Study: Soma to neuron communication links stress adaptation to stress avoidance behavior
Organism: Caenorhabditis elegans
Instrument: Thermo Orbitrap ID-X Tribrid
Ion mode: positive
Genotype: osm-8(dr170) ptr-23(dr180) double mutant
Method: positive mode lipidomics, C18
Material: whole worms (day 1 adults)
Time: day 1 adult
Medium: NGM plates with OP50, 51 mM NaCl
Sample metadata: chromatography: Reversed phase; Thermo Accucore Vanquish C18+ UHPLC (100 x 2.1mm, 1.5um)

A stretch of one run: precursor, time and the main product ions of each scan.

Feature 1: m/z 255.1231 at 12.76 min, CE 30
mz,intensity
80.380,710
101.150,637
119.428,653
125.555,552
138.137,551
190.470,583
195.139,999

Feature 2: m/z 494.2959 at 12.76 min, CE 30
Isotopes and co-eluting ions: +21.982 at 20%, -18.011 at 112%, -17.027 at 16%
mz,intensity
59.060,962
95.980,913
109.065,715
162.199,999

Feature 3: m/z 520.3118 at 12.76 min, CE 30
mz,intensity
59.060,739
88.112,999
92.046,467
93.365,406
103.486,451
219.719,493
262.357,644

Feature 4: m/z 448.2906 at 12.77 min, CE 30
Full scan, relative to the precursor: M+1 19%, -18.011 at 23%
mz,intensity
88.112,999
99.308,210
102.128,259
128.962,220

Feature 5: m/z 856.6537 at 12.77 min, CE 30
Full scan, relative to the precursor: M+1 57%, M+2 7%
mz,intensity
179.617,29
184.073,999
193.509,31
798.611,46

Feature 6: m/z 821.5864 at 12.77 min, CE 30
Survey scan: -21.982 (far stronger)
mz,intensity
86.096,37
125.000,21
146.982,25
184.073,999
638.519,21

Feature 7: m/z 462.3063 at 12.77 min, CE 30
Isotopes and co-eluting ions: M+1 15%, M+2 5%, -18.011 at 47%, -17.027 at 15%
mz,intensity
59.060,628
88.112,999
102.128,420
410.057,442

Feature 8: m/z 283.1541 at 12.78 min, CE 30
mz,intensity
65.022,999
94.890,751
221.082,791

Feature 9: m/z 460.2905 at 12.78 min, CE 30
mz,intensity
59.060,583
88.112,695
119.086,734
159.065,999
186.085,360
283.258,391
383.316,572

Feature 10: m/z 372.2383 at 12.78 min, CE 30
mz,intensity
58.333,314
67.439,324
69.224,284
88.112,999
100.855,331
108.727,326
113.201,277
277.402,407
339.801,340

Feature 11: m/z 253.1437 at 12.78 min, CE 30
mz,intensity
58.680,927
70.483,812
89.559,839
142.678,959
253.142,999

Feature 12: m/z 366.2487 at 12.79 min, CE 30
mz,intensity
107.286,999

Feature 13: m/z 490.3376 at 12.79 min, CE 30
mz,intensity
59.060,617
71.454,468
85.467,480
88.112,999
169.050,612
227.421,462
243.446,439

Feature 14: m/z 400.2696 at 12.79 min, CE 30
mz,intensity
52.574,495
55.785,549
69.515,608
79.184,482
88.112,864
102.128,999
133.819,519

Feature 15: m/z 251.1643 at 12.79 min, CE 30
mz,intensity
50.309,832
64.081,902
73.766,768
86.453,786
138.398,999

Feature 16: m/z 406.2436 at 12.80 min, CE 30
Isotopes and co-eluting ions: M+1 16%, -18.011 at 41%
mz,intensity
88.112,999
118.775,671
126.775,729
193.010,752

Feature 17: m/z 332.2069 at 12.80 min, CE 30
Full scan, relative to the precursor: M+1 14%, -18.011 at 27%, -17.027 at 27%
mz,intensity
61.162,770
88.112,999
135.313,744
169.085,825
272.678,816

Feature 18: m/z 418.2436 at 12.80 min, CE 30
mz,intensity
55.013,365
82.879,406
88.112,999
243.209,381
338.125,504

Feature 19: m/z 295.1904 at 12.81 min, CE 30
mz,intensity
72.329,913
94.483,938
95.602,938
120.405,911
215.075,851
272.257,999

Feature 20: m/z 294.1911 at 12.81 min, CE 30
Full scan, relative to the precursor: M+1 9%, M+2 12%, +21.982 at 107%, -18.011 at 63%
mz,intensity
50.243,700
55.779,648
59.262,713
62.484,638
66.785,705
123.080,791
143.599,798
216.414,689
287.323,999

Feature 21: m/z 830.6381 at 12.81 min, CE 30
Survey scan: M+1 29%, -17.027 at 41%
mz,intensity
127.212,72
184.074,999
242.737,67

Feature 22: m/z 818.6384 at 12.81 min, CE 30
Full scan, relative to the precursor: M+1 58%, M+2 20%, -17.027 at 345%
mz,intensity
131.869,67
157.156,66
184.073,999
221.027,68
590.522,108
688.743,67

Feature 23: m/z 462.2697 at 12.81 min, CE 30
mz,intensity
88.112,999
102.128,444
313.224,425
319.004,372

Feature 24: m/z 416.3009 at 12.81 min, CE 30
mz,intensity
62.920,356
88.112,999
102.128,588
119.997,440
123.080,372
220.889,388

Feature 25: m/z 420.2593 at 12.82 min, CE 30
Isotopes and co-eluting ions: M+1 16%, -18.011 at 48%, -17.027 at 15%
mz,intensity
51.069,876
57.166,696
57.933,686
176.879,999
179.672,722

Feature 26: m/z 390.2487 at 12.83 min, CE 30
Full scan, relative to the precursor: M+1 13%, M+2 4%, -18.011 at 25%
mz,intensity
71.086,132
88.112,228
149.023,999
232.763,84

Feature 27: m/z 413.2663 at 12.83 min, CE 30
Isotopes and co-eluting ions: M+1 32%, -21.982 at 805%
mz,intensity
59.060,180
70.363,163
94.457,204
104.157,197
140.752,247
147.294,168
301.138,241
337.575,208
341.436,203
413.269,999

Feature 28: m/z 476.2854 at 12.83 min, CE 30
mz,intensity
51.120,639
51.395,605
59.060,826
72.500,544
88.112,999
105.708,566
174.008,646
181.763,675
233.392,645
318.640,638

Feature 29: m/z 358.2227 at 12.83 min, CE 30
mz,intensity
55.977,417
84.986,469
88.112,999
193.218,495

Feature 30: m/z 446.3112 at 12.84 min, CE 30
mz,intensity
88.112,999
268.194,248
336.676,323
425.478,266

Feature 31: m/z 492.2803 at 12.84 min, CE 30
mz,intensity
59.060,649
102.128,999
173.350,380
240.599,376

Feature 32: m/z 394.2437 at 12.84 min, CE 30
mz,intensity
50.414,764
60.220,764
88.112,999
119.006,787
140.879,823

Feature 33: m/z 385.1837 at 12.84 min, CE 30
mz,intensity
88.112,808
97.065,999
109.065,645
113.115,461
123.080,524
179.037,458
330.185,517

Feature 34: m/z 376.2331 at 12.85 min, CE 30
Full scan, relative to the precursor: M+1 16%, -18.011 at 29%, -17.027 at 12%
mz,intensity
57.017,342
88.112,999
97.064,406
119.933,333
152.190,357
257.883,369

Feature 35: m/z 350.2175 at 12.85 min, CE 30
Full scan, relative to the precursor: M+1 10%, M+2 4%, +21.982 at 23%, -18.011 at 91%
mz,intensity
51.032,969
56.977,999
274.297,798
304.065,889

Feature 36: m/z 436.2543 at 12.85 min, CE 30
mz,intensity
149.023,999
167.033,217
167.846,107
421.730,131
430.677,104

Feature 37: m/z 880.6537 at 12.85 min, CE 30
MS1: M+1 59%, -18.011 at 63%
mz,intensity
100.861,165
178.194,150
184.073,999
221.905,144

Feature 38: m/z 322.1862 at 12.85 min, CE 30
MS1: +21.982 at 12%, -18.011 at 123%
mz,intensity
51.210,781
53.973,789
60.414,764
74.778,779
94.587,798
137.189,834
177.332,753
188.076,853
228.742,999

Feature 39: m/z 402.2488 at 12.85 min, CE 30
mz,intensity
59.060,787
88.112,999
102.128,540
161.919,462

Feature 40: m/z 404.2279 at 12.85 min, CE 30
mz,intensity
88.112,999
97.065,352
157.960,345
161.913,362
254.858,335
364.924,505

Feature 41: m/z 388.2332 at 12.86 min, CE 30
mz,intensity
66.607,189
79.265,181
88.112,999
89.670,201
94.867,182
161.198,173

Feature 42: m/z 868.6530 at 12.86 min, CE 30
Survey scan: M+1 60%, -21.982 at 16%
mz,intensity
92.972,50
184.073,999
300.839,53
840.461,63

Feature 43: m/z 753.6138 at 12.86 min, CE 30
mz,intensity
120.966,208
164.008,334
184.073,999
234.275,44
527.349,43
590.525,123
612.502,300
613.520,117
710.482,120

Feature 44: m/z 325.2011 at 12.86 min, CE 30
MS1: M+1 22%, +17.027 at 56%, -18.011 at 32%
mz,intensity
58.954,831
69.893,765
120.084,847
158.986,799
169.086,999

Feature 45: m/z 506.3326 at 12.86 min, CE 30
mz,intensity
76.912,444
88.112,999
97.065,640
105.932,435
212.970,402
233.103,531
358.074,500
382.009,461

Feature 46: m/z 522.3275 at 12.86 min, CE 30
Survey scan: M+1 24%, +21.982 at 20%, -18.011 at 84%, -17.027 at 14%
mz,intensity
76.894,999
80.048,857
115.022,852
186.118,904

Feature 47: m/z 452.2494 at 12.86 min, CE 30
mz,intensity
56.582,975
85.551,894
95.500,923
100.259,841
109.185,798
279.272,999

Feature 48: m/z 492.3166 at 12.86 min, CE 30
mz,intensity
58.581,399
59.060,531
60.622,354
92.148,361
102.128,999

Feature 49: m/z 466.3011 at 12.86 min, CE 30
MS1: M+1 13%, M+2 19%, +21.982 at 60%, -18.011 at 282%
mz,intensity
96.071,763
115.108,882
261.887,701
271.020,999
294.329,900
302.921,771
316.698,876
394.155,751

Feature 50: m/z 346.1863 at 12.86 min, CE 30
mz,intensity
86.954,708
88.112,999
97.065,757
211.766,701

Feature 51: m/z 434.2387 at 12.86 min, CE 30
mz,intensity
50.616,529
53.758,499
88.112,999
91.515,482
99.630,525
114.278,540
169.086,499
252.520,535

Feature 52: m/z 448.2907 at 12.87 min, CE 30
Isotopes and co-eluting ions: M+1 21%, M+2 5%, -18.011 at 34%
mz,intensity
78.984,298
88.112,999
112.098,275
113.059,310

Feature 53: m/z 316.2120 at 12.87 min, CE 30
mz,intensity
72.104,622
105.983,650
154.808,695
316.209,999

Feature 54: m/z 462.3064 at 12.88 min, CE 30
mz,intensity
57.070,999
71.085,777
77.921,509
83.086,751
85.101,617
88.112,978
97.065,680
97.101,620
99.044,687
111.116,671

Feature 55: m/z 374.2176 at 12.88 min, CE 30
mz,intensity
74.096,345
88.112,999
99.044,370
102.128,386
165.090,372

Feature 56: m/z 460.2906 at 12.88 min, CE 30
mz,intensity
53.011,486
59.061,731
72.078,503
88.112,991
102.128,624
119.085,989
131.882,520
159.065,999
241.026,525
383.318,674
427.922,584

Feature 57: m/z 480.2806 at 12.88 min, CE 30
mz,intensity
51.758,813
63.345,756
64.840,834
87.537,696
99.044,999
110.351,704
112.879,802
278.544,692
286.450,747
338.395,731
448.596,773

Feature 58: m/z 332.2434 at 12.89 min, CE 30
mz,intensity
52.877,510
76.385,553
102.682,474
165.846,497
169.086,999
183.036,504

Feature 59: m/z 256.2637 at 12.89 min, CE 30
mz,intensity
75.967,237
111.044,226
256.263,999

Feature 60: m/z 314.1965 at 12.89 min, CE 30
mz,intensity
55.058,890
70.077,858
74.944,792
77.060,873
88.861,905
103.868,997
141.126,835
163.022,839
174.183,848
178.230,888
213.094,999
219.006,979
228.224,905
236.942,880

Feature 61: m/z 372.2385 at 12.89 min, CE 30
mz,intensity
60.971,288
88.112,999
92.979,277
192.017,237

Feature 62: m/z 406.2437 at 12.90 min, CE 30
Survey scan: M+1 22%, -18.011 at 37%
mz,intensity
55.075,724
59.060,999
104.881,728
244.936,761

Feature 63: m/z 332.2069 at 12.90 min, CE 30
mz,intensity
53.278,502
56.627,560
58.454,493
88.112,999

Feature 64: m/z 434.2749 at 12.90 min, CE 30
mz,intensity
59.060,652
74.096,768
88.112,999
97.065,565
169.087,517

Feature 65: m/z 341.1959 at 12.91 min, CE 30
mz,intensity
50.381,862
75.347,727
97.065,905
124.203,999
208.508,748
288.663,768
338.442,836

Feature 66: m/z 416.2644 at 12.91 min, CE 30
mz,intensity
59.569,321
64.275,333
88.112,999
212.576,372
361.903,365

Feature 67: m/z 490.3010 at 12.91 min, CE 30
mz,intensity
59.060,372
88.112,999
97.064,302
115.845,323
393.973,424
446.699,322

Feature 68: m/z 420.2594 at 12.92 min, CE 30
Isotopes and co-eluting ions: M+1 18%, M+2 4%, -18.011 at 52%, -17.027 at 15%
mz,intensity
53.022,695
59.060,795
88.112,999
121.101,679
159.870,682
175.049,718
193.220,642
230.987,688

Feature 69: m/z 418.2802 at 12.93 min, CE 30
mz,intensity
59.060,412
74.096,286
88.112,999
194.818,286
292.905,263

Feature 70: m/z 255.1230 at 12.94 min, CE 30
mz,intensity
51.928,680
66.925,767
111.044,934
139.112,887
195.138,999
249.907,848

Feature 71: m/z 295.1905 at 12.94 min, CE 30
mz,intensity
73.073,736
101.880,884
111.025,999

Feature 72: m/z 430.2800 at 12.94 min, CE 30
mz,intensity
56.908,295
88.112,999
111.099,314
167.945,342
325.199,328

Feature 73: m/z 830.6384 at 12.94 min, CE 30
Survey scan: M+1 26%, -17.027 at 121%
mz,intensity
105.001,137
142.101,132
184.073,999
339.962,133
359.016,119
370.652,123

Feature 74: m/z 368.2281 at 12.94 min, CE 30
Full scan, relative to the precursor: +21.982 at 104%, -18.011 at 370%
mz,intensity
55.256,794
86.144,990
131.051,999

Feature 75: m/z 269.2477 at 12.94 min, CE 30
mz,intensity
50.914,606
54.018,626
54.983,636
69.039,695
75.972,629
104.992,999
109.101,666
120.025,637
146.907,687
151.056,649
152.896,702
177.157,662
184.069,627
266.867,646

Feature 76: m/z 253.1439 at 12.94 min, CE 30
mz,intensity
51.301,717
71.273,748
71.675,757
142.296,743
215.266,999
253.141,859

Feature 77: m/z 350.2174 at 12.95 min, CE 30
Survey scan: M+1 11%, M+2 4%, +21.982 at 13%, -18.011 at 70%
mz,intensity
80.549,838
93.842,858
96.032,851
107.188,891
170.478,999
185.982,876
249.900,966

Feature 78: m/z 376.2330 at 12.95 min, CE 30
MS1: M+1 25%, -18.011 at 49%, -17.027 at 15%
mz,intensity
88.112,999
97.064,625
102.971,329
113.059,577
206.101,359

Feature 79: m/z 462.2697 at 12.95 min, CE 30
mz,intensity
57.070,812
69.070,622
71.085,682
83.086,678
85.101,509
88.112,942
97.101,999
111.116,488
125.133,375

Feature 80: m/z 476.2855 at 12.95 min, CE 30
mz,intensity
59.060,827
88.112,999
213.805,856
244.231,758
414.662,705

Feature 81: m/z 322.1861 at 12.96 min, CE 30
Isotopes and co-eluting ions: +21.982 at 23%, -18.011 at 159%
mz,intensity
50.004,727
50.331,750
51.111,784
83.304,999
101.673,737
103.445,741
234.900,882

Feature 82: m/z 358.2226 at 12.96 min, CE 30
mz,intensity
88.112,999
101.887,517
102.128,552
323.328,563
342.103,715

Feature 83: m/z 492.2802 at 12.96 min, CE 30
mz,intensity
59.060,385
88.112,686
102.128,999
144.857,326
384.474,332
392.305,356

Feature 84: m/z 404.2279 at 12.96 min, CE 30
mz,intensity
88.112,999
95.085,341
132.079,350
201.969,399
332.008,387
337.685,376

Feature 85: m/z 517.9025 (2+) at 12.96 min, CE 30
mz,intensity
166.820,194
184.235,205
192.991,181
202.108,367
311.298,219
364.944,199
366.226,199
368.351,999
369.359,220
517.905,806
585.374,352
851.639,316

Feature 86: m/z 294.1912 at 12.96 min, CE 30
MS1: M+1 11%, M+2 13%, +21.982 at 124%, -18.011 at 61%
mz,intensity
56.157,957
61.608,894
64.918,742
68.447,999
72.019,786
77.165,882
86.777,803
92.509,836
97.763,799
141.519,788
145.861,872
212.456,800

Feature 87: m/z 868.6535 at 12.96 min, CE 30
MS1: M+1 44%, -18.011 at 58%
mz,intensity
184.073,999
403.802,193
521.929,150
720.926,183

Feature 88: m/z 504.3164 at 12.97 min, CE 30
mz,intensity
69.070,381
88.112,999
123.080,360
224.979,415
239.752,428

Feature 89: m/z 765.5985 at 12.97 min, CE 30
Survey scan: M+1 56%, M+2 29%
mz,intensity
144.102,347
184.074,533
222.792,265
340.321,999
341.307,347
765.594,413

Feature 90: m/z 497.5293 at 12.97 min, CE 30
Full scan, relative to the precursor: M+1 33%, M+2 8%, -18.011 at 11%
mz,intensity
59.060,861
94.047,529
97.101,999
111.117,686
193.057,604
469.037,618

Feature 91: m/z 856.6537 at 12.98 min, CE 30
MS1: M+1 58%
mz,intensity
184.073,999
310.872,21
654.841,26
705.689,22
798.601,64
803.026,25
